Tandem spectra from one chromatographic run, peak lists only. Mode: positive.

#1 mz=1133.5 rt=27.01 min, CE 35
- x 647.1 | I 999
- x 957.1 | I 863
- x 1110.6 | I 524

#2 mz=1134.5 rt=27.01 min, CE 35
- x 590.4 | I 999

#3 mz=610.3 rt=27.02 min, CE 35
- x 195.1 | I 184
- x 236.1 | I 78
- x 365.2 | I 126
- x 366.2 | I 56
- x 368.1 | I 119
- x 397.2 | I 962
- x 398.2 | I 229
- x 436.2 | I 119
- x 448.2 | I 999
- x 449.2 | I 227
- x 577.2 | I 223
- x 578.3 | I 90

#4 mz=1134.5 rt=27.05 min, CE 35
- x 742.5 | I 522
- x 873.8 | I 999

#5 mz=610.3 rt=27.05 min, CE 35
- x 195.1 | I 181
- x 236.2 | I 92
- x 365.3 | I 148
- x 366.4 | I 54
- x 368.2 | I 110
- x 397.2 | I 999
- x 398.2 | I 232
- x 436.1 | I 131
- x 448.2 | I 953
- x 449.2 | I 227
- x 577.2 | I 245
- x 578.3 | I 82

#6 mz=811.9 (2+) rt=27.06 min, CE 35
- x 666.2 | I 213
- x 667.0 | I 105
- x 680.2 | I 610
- x 681.0 | I 349
- x 723.0 | I 230
- x 728.5 | I 67
- x 736.8 | I 999
- x 737.5 | I 450
- x 788.3 | I 149
- x 789.0 | I 111
- x 793.6 | I 104
- x 995.4 | I 63
- x 1065.4 | I 67
- x 1066.4 | I 87
- x 1164.5 | I 110
- x 1165.5 | I 264
- x 1166.6 | I 98
- x 1222.5 | I 135

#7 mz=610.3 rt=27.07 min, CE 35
- x 195.1 | I 178
- x 236.1 | I 92
- x 365.2 | I 145
- x 366.2 | I 43
- x 368.2 | I 115
- x 397.1 | I 956
- x 398.2 | I 206
- x 436.1 | I 130
- x 448.1 | I 999
- x 449.2 | I 199
- x 577.2 | I 235
- x 578.3 | I 86

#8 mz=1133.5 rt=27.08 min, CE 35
- x 859.4 | I 999

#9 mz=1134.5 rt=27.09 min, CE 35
- x 958.4 | I 999
- x 1106.3 | I 237

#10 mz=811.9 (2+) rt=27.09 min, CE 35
- x 665.8 | I 66
- x 666.5 | I 290
- x 679.9 | I 224
- x 680.6 | I 712
- x 681.4 | I 81
- x 723.0 | I 255
- x 736.8 | I 999
- x 737.5 | I 693
- x 788.3 | I 146
- x 789.0 | I 104
- x 793.6 | I 130
- x 1065.4 | I 69
- x 1066.5 | I 112
- x 1164.6 | I 147
- x 1165.5 | I 274
- x 1166.4 | I 147
- x 1222.5 | I 157
- x 1223.5 | I 91

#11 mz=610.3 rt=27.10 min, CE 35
- x 195.1 | I 184
- x 236.2 | I 90
- x 365.2 | I 153
- x 366.3 | I 46
- x 368.2 | I 96
- x 397.2 | I 999
- x 398.2 | I 233
- x 436.0 | I 137
- x 448.2 | I 931
- x 449.3 | I 226
- x 577.2 | I 236
- x 578.3 | I 79

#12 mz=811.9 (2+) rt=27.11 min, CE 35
- x 666.2 | I 184
- x 667.0 | I 160
- x 680.5 | I 999
- x 681.4 | I 127
- x 722.8 | I 103
- x 723.4 | I 130
- x 736.7 | I 771
- x 737.3 | I 786
- x 738.0 | I 222
- x 788.7 | I 227
- x 793.8 | I 146
- x 1066.4 | I 97
- x 1067.5 | I 69
- x 1164.5 | I 89
- x 1165.5 | I 227
- x 1166.5 | I 160
- x 1222.5 | I 131
- x 1223.5 | I 104

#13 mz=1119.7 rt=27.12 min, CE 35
- x 517.0 | I 280
- x 596.8 | I 281
- x 616.0 | I 999
- x 1101.1 | I 424

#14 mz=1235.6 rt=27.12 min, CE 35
- x 950.7 | I 600
- x 1001.4 | I 148
- x 1149.5 | I 252
- x 1153.7 | I 999
- x 1185.0 | I 272
- x 1199.1 | I 921
- x 1206.4 | I 148

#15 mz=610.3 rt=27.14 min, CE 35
- x 195.1 | I 178
- x 236.3 | I 88
- x 365.2 | I 129
- x 366.2 | I 46
- x 368.1 | I 109
- x 397.2 | I 999
- x 398.2 | I 250
- x 436.1 | I 142
- x 448.2 | I 996
- x 449.3 | I 230
- x 577.3 | I 218
- x 578.2 | I 80

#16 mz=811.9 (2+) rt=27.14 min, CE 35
- x 666.2 | I 213
- x 666.9 | I 143
- x 680.2 | I 728
- x 681.0 | I 381
- x 722.8 | I 145
- x 723.6 | I 119
- x 736.8 | I 999
- x 737.5 | I 460
- x 788.4 | I 170
- x 789.2 | I 102
- x 793.3 | I 58
- x 794.0 | I 109
- x 1066.4 | I 120
- x 1164.5 | I 128
- x 1165.5 | I 268
- x 1166.4 | I 135
- x 1222.5 | I 122
- x 1223.5 | I 80

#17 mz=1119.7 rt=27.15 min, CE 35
- x 892.9 | I 376
- x 1100.4 | I 999

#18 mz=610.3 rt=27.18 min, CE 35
- x 195.2 | I 151
- x 236.1 | I 96
- x 365.2 | I 141
- x 366.3 | I 48
- x 368.2 | I 94
- x 397.2 | I 935
- x 398.3 | I 241
- x 436.1 | I 119
- x 448.2 | I 999
- x 449.2 | I 186
- x 577.2 | I 231
- x 578.2 | I 65

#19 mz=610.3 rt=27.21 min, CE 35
- x 195.1 | I 177
- x 236.3 | I 93
- x 365.2 | I 120
- x 366.2 | I 49
- x 368.1 | I 110
- x 397.2 | I 941
- x 398.2 | I 252
- x 436.1 | I 131
- x 448.2 | I 999
- x 449.2 | I 235
- x 577.2 | I 225
- x 578.2 | I 93

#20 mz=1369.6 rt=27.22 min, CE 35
- x 1323.6 | I 999

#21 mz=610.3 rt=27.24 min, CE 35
- x 195.1 | I 170
- x 236.2 | I 95
- x 365.2 | I 122
- x 366.2 | I 46
- x 368.1 | I 120
- x 397.2 | I 955
- x 398.2 | I 260
- x 436.2 | I 100
- x 448.2 | I 999
- x 449.2 | I 216
- x 577.2 | I 224
- x 578.2 | I 84

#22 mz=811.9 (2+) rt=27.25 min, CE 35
- x 666.2 | I 240
- x 667.0 | I 178
- x 680.2 | I 685
- x 680.9 | I 637
- x 722.8 | I 234
- x 723.6 | I 154
- x 728.7 | I 70
- x 736.7 | I 999
- x 737.4 | I 892
- x 788.6 | I 272
- x 794.0 | I 145
- x 1066.4 | I 114
- x 1067.4 | I 69
- x 1164.4 | I 144
- x 1165.4 | I 289
- x 1166.5 | I 192
- x 1222.4 | I 164
- x 1223.5 | I 109

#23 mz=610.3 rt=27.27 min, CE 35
- x 195.1 | I 175
- x 236.1 | I 80
- x 365.2 | I 143
- x 366.2 | I 47
- x 368.1 | I 111
- x 397.2 | I 989
- x 398.2 | I 240
- x 436.1 | I 125
- x 448.2 | I 999
- x 449.2 | I 249
- x 577.2 | I 215
- x 578.2 | I 83

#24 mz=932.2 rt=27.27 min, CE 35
- x 489.0 | I 116
- x 714.4 | I 234
- x 747.5 | I 275
- x 799.4 | I 317
- x 800.2 | I 135
- x 823.1 | I 155
- x 827.8 | I 272
- x 837.3 | I 408
- x 859.9 | I 207
- x 860.8 | I 656
- x 861.5 | I 402
- x 865.4 | I 137
- x 880.0 | I 187
- x 884.2 | I 150
- x 896.9 | I 195
- x 898.2 | I 551
- x 899.0 | I 999
- x 911.7 | I 197

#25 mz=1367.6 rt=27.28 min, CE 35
- x 819.5 | I 999

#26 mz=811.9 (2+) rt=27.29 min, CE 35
- x 666.2 | I 245
- x 667.0 | I 131
- x 680.4 | I 931
- x 681.4 | I 84
- x 722.8 | I 192
- x 723.6 | I 112
- x 728.1 | I 65
- x 736.8 | I 999
- x 737.5 | I 461
- x 788.6 | I 226
- x 793.6 | I 80
- x 1065.3 | I 70
- x 1066.3 | I 110
- x 1164.5 | I 99
- x 1165.5 | I 239
- x 1166.5 | I 120
- x 1222.4 | I 120
- x 1223.5 | I 81

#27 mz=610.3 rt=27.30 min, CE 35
- x 195.1 | I 173
- x 236.3 | I 88
- x 365.2 | I 142
- x 366.2 | I 46
- x 368.2 | I 123
- x 397.2 | I 999
- x 398.2 | I 236
- x 436.1 | I 129
- x 448.2 | I 982
- x 449.2 | I 198
- x 577.3 | I 235
- x 578.3 | I 67

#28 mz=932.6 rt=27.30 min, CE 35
- x 471.0 | I 85
- x 714.5 | I 100
- x 747.4 | I 111
- x 766.6 | I 180
- x 799.8 | I 133
- x 823.0 | I 137
- x 837.4 | I 386
- x 854.8 | I 93
- x 860.8 | I 554
- x 861.6 | I 158
- x 865.4 | I 138
- x 879.8 | I 95
- x 896.7 | I 173
- x 898.7 | I 999
- x 899.7 | I 109
- x 904.8 | I 82

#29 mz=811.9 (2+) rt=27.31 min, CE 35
- x 665.9 | I 47
- x 666.6 | I 192
- x 680.2 | I 513
- x 681.0 | I 263
- x 723.1 | I 176
- x 728.1 | I 73
- x 737.0 | I 999
- x 737.9 | I 103
- x 788.6 | I 182
- x 794.0 | I 67
- x 1066.5 | I 80
- x 1164.5 | I 82
- x 1165.5 | I 177
- x 1166.5 | I 90
- x 1221.5 | I 47
- x 1222.5 | I 110
- x 1223.5 | I 59

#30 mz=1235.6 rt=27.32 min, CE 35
- x 563.2 | I 999

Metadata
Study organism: Spinacia oleracea
Mass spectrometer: LTQ-FT (Thermo Fisher Scientific)
This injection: organism: Spinacia oleracea; tissue: leaf; cultivar: Kanaji
